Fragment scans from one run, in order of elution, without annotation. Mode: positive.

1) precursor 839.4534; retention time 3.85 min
mz,intensity
169.1114,394
189.0665,322
263.1251,306
381.2054,382
409.2016,885
489.2331,308
508.2722,999
509.2778,334
583.3215,460
607.3408,399

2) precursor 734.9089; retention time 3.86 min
mz,intensity
70.0302,69
86.0269,82
86.0636,117
120.0530,97
189.0667,999
190.0697,82
227.0867,81
263.1248,98
583.3223,71
680.3996,86

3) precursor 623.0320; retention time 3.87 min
mz,intensity
331.9433,134
393.9636,244
413.9713,161
415.9660,144
455.9823,192
475.9896,223
477.9849,386
540.0043,999
558.0151,337
623.0316,877

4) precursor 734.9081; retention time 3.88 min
mz,intensity
86.0270,81
86.0641,126
120.0530,143
171.0551,83
188.0827,68
189.0667,999
227.0865,83
229.1385,89
263.1242,87
680.4008,87

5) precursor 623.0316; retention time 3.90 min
mz,intensity
331.9438,146
393.9632,268
413.9711,173
415.9659,146
455.9826,213
475.9894,253
477.9850,408
540.0039,999
558.0143,337
623.0309,874

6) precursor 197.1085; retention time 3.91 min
mz,intensity
70.0306,347
72.0455,152
98.0293,415
98.9448,203
100.0442,152
124.0843,371
153.0414,211
154.0499,999
169.1105,152
197.1079,341

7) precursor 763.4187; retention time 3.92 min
mz,intensity
86.0629,161
120.0531,115
155.0574,133
171.0547,123
183.1287,142
189.0664,999
190.0698,119
229.1366,183
263.1245,167
360.1823,237

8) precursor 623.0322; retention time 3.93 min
mz,intensity
189.0665,148
331.9433,139
393.9642,260
413.9705,157
455.9827,195
475.9892,238
477.9853,400
540.0039,999
558.0151,333
623.0317,891

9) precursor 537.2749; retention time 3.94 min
mz,intensity
70.0295,385
84.0473,205
120.0532,236
129.0755,349
136.0493,212
169.1108,282
217.1161,160
226.1368,265
263.1243,999
535.3192,284

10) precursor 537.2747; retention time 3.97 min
mz,intensity
70.0302,455
86.0642,211
120.0526,345
129.0762,404
136.0502,202
169.1104,364
217.1145,232
226.1373,247
263.1241,999
535.3234,278

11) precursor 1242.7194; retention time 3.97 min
mz,intensity
360.1832,223
573.3408,160
601.3350,368
602.3361,182
771.4428,133
789.4205,568
790.4197,254
1054.6376,410
1055.6373,221
1242.7228,999

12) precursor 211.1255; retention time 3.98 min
mz,intensity
70.0300,801
86.0636,242
98.0293,645
114.0626,417
130.9770,185
138.1022,775
154.0505,999
155.1319,216
183.1273,351
211.1257,840

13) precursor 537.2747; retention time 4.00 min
mz,intensity
70.0299,354
120.0536,304
129.0750,457
136.0489,289
169.1116,306
217.1165,259
226.1371,343
240.1178,233
263.1242,999
535.3210,296

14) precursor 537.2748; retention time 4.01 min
mz,intensity
70.0305,485
84.0477,377
86.0638,248
120.0525,421
129.0747,472
136.0507,256
169.1110,427
226.1379,320
263.1252,999
535.3160,414

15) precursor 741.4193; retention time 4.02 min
mz,intensity
70.0301,216
86.0638,213
120.0542,164
183.1289,154
255.0982,589
263.1233,173
283.0952,999
380.1525,869
381.1561,241
493.2415,268

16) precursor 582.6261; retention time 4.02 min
mz,intensity
70.0299,326
86.0639,176
110.0426,221
120.0527,161
129.0758,272
136.0510,161
169.1118,257
197.1086,140
226.1393,172
263.1247,999

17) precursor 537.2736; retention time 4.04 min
mz,intensity
70.0301,339
84.0478,241
120.0522,258
129.0756,443
136.0505,225
169.1112,356
226.1373,286
263.1248,999
389.1821,229
535.3176,281

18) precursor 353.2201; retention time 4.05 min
mz,intensity
84.0486,85
86.0633,74
129.0729,113
193.0772,128
203.0852,100
259.1537,255
292.2500,81
335.2080,173
351.2051,311
353.2205,999

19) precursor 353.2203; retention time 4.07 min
mz,intensity
110.0415,88
129.0761,78
145.0767,66
203.0872,84
259.1536,219
260.1574,79
270.1690,75
335.2065,137
351.2061,238
353.2199,999

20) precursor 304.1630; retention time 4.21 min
mz,intensity
68.9977,49
84.0490,50
113.0309,999
114.0353,115
130.9742,81
165.0702,50
208.1219,53
232.0913,43
247.0660,44
248.1237,272

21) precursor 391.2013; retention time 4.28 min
mz,intensity
84.0479,67
109.0348,26
127.0567,25
136.0478,23
148.9894,26
177.1103,25
209.0428,31
373.1741,35
389.2110,167
391.2016,999

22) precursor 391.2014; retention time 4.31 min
mz,intensity
120.0513,48
129.0746,50
148.9920,56
163.0850,45
167.0016,40
202.0857,50
303.1100,47
373.1723,72
389.2126,999
391.2043,254

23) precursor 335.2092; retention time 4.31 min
mz,intensity
84.0468,30
107.0587,25
130.9748,71
148.9868,36
188.1190,29
317.1957,57
318.1980,27
333.1541,152
333.1949,56
335.2087,999

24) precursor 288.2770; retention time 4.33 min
mz,intensity
70.0300,106
84.0482,60
88.0432,172
106.0562,457
110.0428,116
112.0020,50
113.0311,51
121.0733,43
130.9730,41
288.2764,999

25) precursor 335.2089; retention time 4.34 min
mz,intensity
83.0273,51
84.0494,65
95.0519,41
121.0731,76
129.0753,46
140.1183,41
148.9894,65
317.1963,55
333.1554,188
335.2083,999

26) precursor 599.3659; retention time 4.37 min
mz,intensity
70.0293,52
84.0478,86
110.0411,59
127.0580,50
129.0758,103
171.0543,67
243.2165,51
299.2461,999
300.2504,210
301.1034,92

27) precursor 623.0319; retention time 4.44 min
mz,intensity
331.9430,147
393.9631,260
413.9700,164
415.9654,148
455.9825,210
475.9890,245
477.9847,406
540.0036,999
558.0150,350
623.0314,869

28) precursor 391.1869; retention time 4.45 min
mz,intensity
211.0600,382
227.0548,140
318.1190,107
335.1250,260
359.1590,537
360.1617,168
374.1822,976
375.1881,255
389.2126,127
391.1891,999

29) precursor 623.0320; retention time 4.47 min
mz,intensity
331.9438,136
393.9632,249
413.9706,168
415.9653,154
455.9830,217
475.9890,230
477.9854,376
540.0035,999
558.0146,321
623.0316,807

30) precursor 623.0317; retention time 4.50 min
mz,intensity
331.9440,121
393.9631,243
413.9698,157
415.9667,130
455.9828,191
475.9888,228
477.9850,373
540.0034,999
558.0151,292
623.0308,852

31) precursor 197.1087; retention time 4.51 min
mz,intensity
70.0293,451
72.0463,197
98.0287,693
100.0449,94
124.0847,509
141.1125,205
153.0432,256
154.0504,999
169.1098,452
197.1075,360

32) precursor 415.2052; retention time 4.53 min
mz,intensity
91.0220,48
107.0561,112
119.0576,999
120.0612,135
135.0547,135

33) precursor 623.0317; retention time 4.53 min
mz,intensity
331.9439,109
393.9628,213
413.9695,149
415.9658,144
455.9829,184
475.9893,212
477.9853,350
540.0039,999
558.0147,306
623.0316,845

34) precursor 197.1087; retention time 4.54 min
mz,intensity
70.0299,560
72.0461,152
98.0295,444
100.0450,162
124.0846,515
141.1153,182
153.0416,190
154.0497,999
169.1111,434
197.1068,335

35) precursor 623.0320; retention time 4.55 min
mz,intensity
331.9430,127
393.9636,237
413.9701,141
415.9658,147
455.9828,186
475.9893,224
477.9850,367
540.0037,999
558.0145,331
623.0319,877

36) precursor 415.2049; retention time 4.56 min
mz,intensity
91.0217,74
107.0558,89
119.0576,999
120.0607,142
135.0548,125

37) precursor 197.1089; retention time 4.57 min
mz,intensity
70.0302,489
95.0175,130
98.0291,497
121.0004,497
124.0851,574
141.1140,160
153.0428,217
154.0499,999
169.1123,426
197.1108,220

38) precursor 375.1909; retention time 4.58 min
mz,intensity
179.0315,101
211.0603,190
302.1222,79
319.1253,120
343.1633,749
344.1666,205
358.1874,999
359.1905,303
360.1872,67
375.1905,915

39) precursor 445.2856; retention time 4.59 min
mz,intensity
72.0457,170
186.1281,999
187.1327,138
214.1256,119

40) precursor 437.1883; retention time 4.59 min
mz,intensity
70.0291,57
129.0764,59
136.0500,45
229.1380,59
375.1915,70
397.1736,999
398.1745,194
415.1852,202
435.2626,46
437.1872,588

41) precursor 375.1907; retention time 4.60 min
mz,intensity
179.0313,100
211.0602,195
302.1216,67
319.1255,114
343.1631,654
344.1662,188
358.1872,958
359.1905,298
360.1881,69
375.1905,999

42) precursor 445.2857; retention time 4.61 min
mz,intensity
72.0457,191
86.0650,46
186.1283,999
187.1320,139
214.1264,91

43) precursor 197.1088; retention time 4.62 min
mz,intensity
70.0293,343
95.0169,118
98.0283,432
120.9999,162
124.0851,487
141.1123,157
153.0425,166
154.0495,999
169.1100,277
197.1081,475

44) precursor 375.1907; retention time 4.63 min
mz,intensity
179.0309,117
211.0600,187
302.1210,80
319.1252,108
343.1631,799
344.1663,233
358.1873,999
359.1904,294
360.1880,69
375.1904,875

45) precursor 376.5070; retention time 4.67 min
mz,intensity
130.9766,126
136.0497,128
148.9872,215
211.0600,207
223.0316,155
319.1282,147
343.1598,291
357.2675,116
358.1862,999
359.1929,291

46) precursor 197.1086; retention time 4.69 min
mz,intensity
70.0298,281
91.0221,316
95.0167,150
98.0296,598
105.0038,711
119.0210,530
124.0854,326
154.0500,999
169.1115,179
197.1086,300

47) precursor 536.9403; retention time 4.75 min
mz,intensity
70.0295,95
120.0531,103
129.0758,131
226.1354,77
263.1250,174
443.1733,97
461.1824,999
462.1863,190
463.1905,83
479.1942,283

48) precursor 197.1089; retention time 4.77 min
mz,intensity
70.0297,583
91.0222,226
98.0293,657
105.0041,714
119.0213,509
124.0839,343
153.0437,190
154.0490,999
169.1113,264
197.1072,486

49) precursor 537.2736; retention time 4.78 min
mz,intensity
70.0298,85
129.0760,125
169.1114,104
226.1386,97
263.1229,181
443.1750,188
461.1829,999
462.1851,270
463.1802,83
479.1912,318

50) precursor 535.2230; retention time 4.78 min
mz,intensity
129.0754,178
226.1386,136
263.1236,208
405.1555,174
423.1637,169
443.1729,188
461.1843,999
462.1842,263
479.1938,273
533.3785,353

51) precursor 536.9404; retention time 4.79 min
mz,intensity
70.0299,147
120.0546,95
129.0764,177
169.1108,137
226.1392,137
263.1248,482
443.1736,275
461.1840,999
462.1897,190
479.1944,177

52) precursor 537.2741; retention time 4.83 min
mz,intensity
70.0296,108
129.0765,88
226.1378,85
263.1251,211
443.1717,319
444.1751,86
461.1832,999
462.1899,271
479.1960,231
534.3826,88

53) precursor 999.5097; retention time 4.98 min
mz,intensity
120.0528,88
212.0839,224
247.0876,103
327.1197,209
344.1468,999
345.1482,169
362.0900,67
509.1664,117
608.2407,59
644.2661,86

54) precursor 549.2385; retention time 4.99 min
mz,intensity
169.1108,97
229.1367,164
419.1753,192
437.1833,195
457.1900,164
475.2001,999
476.2001,315
477.2064,144
493.2084,275
547.3566,415

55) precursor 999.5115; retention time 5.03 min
mz,intensity
150.9824,114
212.0848,213
247.0872,87
327.1168,203
344.1474,999
345.1510,229
362.0908,88
509.1612,80
608.2356,88
644.2573,69

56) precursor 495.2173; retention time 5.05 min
mz,intensity
105.0040,753
106.0084,60
211.0592,206
212.0653,40
327.2774,36
373.1771,54
439.1539,207
440.1572,66
478.2145,73
495.2169,999

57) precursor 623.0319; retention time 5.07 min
mz,intensity
331.9437,132
393.9630,258
413.9703,155
415.9661,148
455.9832,209
475.9896,235
477.9857,386
540.0035,999
558.0150,329
623.0308,853

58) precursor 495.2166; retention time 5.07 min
mz,intensity
105.0036,662
106.0072,65
195.0642,45
211.0599,141
373.1747,34
374.1805,39
439.1533,218
440.1589,54
478.2117,64
495.2170,999

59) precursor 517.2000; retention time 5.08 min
mz,intensity
70.0307,41
86.0607,37
120.0528,37
129.0742,40
136.0526,43
148.9876,35
184.0517,49
353.1951,35
515.3675,222
517.1981,999

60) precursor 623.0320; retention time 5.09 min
mz,intensity
331.9437,140
393.9633,258
413.9706,165
415.9654,152
455.9829,225
475.9896,239
477.9850,383
540.0041,999
558.0163,342
623.0315,820

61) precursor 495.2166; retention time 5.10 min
mz,intensity
105.0041,761
106.0065,38
195.0620,51
211.0599,180
373.1834,54
439.1521,185
475.1963,50
478.2096,75
493.3052,40
495.2156,999

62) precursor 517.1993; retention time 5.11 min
mz,intensity
70.0296,76
86.0653,55
120.0523,71
127.0598,123
148.9867,68
169.1114,74
213.0339,53
373.2138,53
515.3684,257
517.1976,999

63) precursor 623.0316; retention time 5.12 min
mz,intensity
331.9439,120
393.9632,249
413.9701,166
415.9655,127
455.9826,217
475.9892,234
477.9852,395
540.0036,999
558.0150,353
623.0315,793

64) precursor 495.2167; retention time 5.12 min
mz,intensity
105.0039,754
154.9901,68
211.0609,123
318.1212,55
327.2798,164
373.1753,66
439.1497,138
440.1611,60
493.3059,144
495.2165,999

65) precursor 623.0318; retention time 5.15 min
mz,intensity
331.9438,144
393.9634,254
413.9702,172
415.9670,153
455.9821,223
475.9897,230
477.9850,396
540.0038,999
558.0151,352
623.0317,822

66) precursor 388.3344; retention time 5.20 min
mz,intensity
70.0308,43
114.0625,73
132.0757,613
133.0801,62
150.0898,52
283.2500,999
284.2534,259
388.3363,122

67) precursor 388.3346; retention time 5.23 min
mz,intensity
86.0633,88
110.0370,54
114.0619,98
130.9744,75
132.0757,767
133.0826,84
150.0899,67
283.2501,999
284.2517,285
388.3367,181

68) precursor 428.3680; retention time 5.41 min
mz,intensity
109.0739,47
309.2668,999
310.2709,270
325.3164,46
428.3652,101

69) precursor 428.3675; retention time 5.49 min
mz,intensity
84.0477,75
95.0522,41
309.2669,999
310.2713,303
311.2798,52
324.3105,43
428.3692,70

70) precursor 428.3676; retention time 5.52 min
mz,intensity
93.0387,86
95.0534,71
139.0850,58
159.0556,53
309.2681,999
310.2710,354
311.2835,111
324.3332,55

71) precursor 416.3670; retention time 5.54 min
mz,intensity
283.2494,859
284.2549,258
297.2674,999
298.2703,276
416.3689,100

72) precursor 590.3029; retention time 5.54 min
mz,intensity
127.0558,55
164.1074,51
311.2830,999
312.2849,265
326.1565,49
547.2866,129
548.2953,63
587.3839,63

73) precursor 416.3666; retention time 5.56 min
mz,intensity
283.2492,788
284.2521,182
297.2668,999
298.2695,228
416.3666,88

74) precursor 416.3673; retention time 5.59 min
mz,intensity
251.0344,52
283.2483,999
284.2520,346
297.2665,827
298.2676,156
414.2849,63
416.3710,116

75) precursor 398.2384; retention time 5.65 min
mz,intensity
95.0540,37
283.2479,46
396.2284,50
398.2365,999

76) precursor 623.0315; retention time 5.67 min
mz,intensity
331.9425,115
393.9634,237
413.9701,131
415.9661,142
455.9824,194
475.9892,196
477.9851,371
540.0034,999
558.0142,313
623.0311,850

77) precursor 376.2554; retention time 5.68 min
mz,intensity
86.0270,144
117.0413,248
119.0576,715
120.0618,110
131.0595,180
145.0762,999
146.0799,166
159.0934,597
160.0949,97
185.1107,92

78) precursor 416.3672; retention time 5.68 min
mz,intensity
88.0428,67
114.0625,134
132.0757,757
133.0804,54
150.0892,80
251.0322,73
311.2827,999
312.2860,258
416.3669,209

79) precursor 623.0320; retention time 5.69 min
mz,intensity
331.9438,138
393.9637,251
413.9713,163
415.9670,139
455.9828,209
475.9896,247
477.9857,394
540.0035,999
558.0145,351
623.0313,817

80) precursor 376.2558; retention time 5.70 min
mz,intensity
86.0273,198
117.0418,309
119.0578,719
131.0593,251
145.0764,999
146.0796,111
159.0936,490
160.0963,73
185.1106,84
376.2536,69

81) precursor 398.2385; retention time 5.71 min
mz,intensity
147.0956,45
171.0942,35
283.2502,49
398.2383,999

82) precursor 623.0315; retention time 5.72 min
mz,intensity
331.9441,115
393.9632,206
413.9700,158
415.9657,128
455.9823,185
475.9893,227
477.9850,377
540.0038,999
558.0150,302
623.0318,858

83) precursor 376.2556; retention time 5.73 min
mz,intensity
86.0270,175
91.0231,76
117.0412,252
119.0577,766
120.0602,143
131.0583,195
145.0762,999
146.0799,124
159.0932,527
185.1114,72

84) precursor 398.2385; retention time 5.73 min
mz,intensity
125.0683,50
131.0594,73
283.2460,70
398.2370,999

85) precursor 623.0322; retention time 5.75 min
mz,intensity
331.9433,132
393.9637,224
413.9707,162
415.9669,123
455.9825,187
475.9893,216
477.9850,409
540.0043,999
558.0150,326
623.0317,848

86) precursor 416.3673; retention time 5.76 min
mz,intensity
70.0300,65
114.0634,90
132.0763,830
133.0779,99
150.0856,77
283.2491,57
297.2625,71
311.2827,999
312.2877,306
416.3680,229

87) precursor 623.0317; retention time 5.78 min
mz,intensity
331.9438,115
393.9629,213
413.9705,131
415.9658,132
455.9825,198
475.9899,208
477.9848,355
540.0040,999
558.0146,303
623.0320,853

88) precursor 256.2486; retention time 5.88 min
mz,intensity
85.0314,44
88.0437,152
102.0607,105
116.0805,91
256.2484,999

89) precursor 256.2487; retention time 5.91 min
mz,intensity
71.0515,20
83.0530,28
88.0429,94
95.0526,32
102.0626,112
116.0772,55
172.1476,55
186.1658,23
197.1124,26
256.2487,999

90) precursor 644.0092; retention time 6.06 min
mz,intensity
255.2164,301
256.2182,80
283.2501,999
284.2529,220
311.2850,370
312.2891,93
640.4023,98
640.5837,65
641.4044,168
641.5908,79

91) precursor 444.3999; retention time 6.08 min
mz,intensity
311.2826,999
312.2853,293
313.2894,48
325.2979,140
444.4058,52

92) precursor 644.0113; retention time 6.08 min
mz,intensity
255.2200,279
256.2238,101
283.2499,999
284.2543,289
311.2846,254
312.2881,86
640.3895,136
640.5853,155
641.3973,139
642.4045,77

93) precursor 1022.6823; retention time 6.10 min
mz,intensity
227.1585,234
328.1747,205
338.2212,303
441.2639,529
451.3133,250
469.3266,343
582.4067,325
685.4512,999
686.4551,408
1022.6788,739

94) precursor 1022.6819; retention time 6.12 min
mz,intensity
227.1586,272
328.1762,281
338.2235,272
441.2657,489
451.3117,233
469.3220,322
582.4091,416
685.4504,999
686.4521,379
1022.6781,731

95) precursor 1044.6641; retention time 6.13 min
mz,intensity
707.4216,11
800.4673,10
1044.6635,999

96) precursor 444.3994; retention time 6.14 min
mz,intensity
311.2832,999
312.2854,322
444.4001,131

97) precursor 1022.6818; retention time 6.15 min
mz,intensity
227.1577,422
328.1777,311
338.2216,293
441.2663,599
451.3098,270
469.3214,394
582.4115,330
685.4524,999
686.4558,422
1022.6793,720

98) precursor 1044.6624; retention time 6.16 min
mz,intensity
1044.6649,999

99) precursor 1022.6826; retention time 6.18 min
mz,intensity
227.1582,383
338.2222,201
356.2322,252
441.2652,464
451.3116,296
469.3225,411
582.4107,403
685.4525,999
686.4512,432
1022.6846,626

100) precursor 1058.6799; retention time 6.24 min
mz,intensity
707.4335,6
1058.6790,999

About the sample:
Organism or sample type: Staphylococcus sp.
Instrument: impact HD
Extract: SPE HLB, 100% MeOH elution
Material: culture extract of skin isolate
Medium: TSB
Setting: human skin isolate
Data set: Human Skin Microbiome Isolates
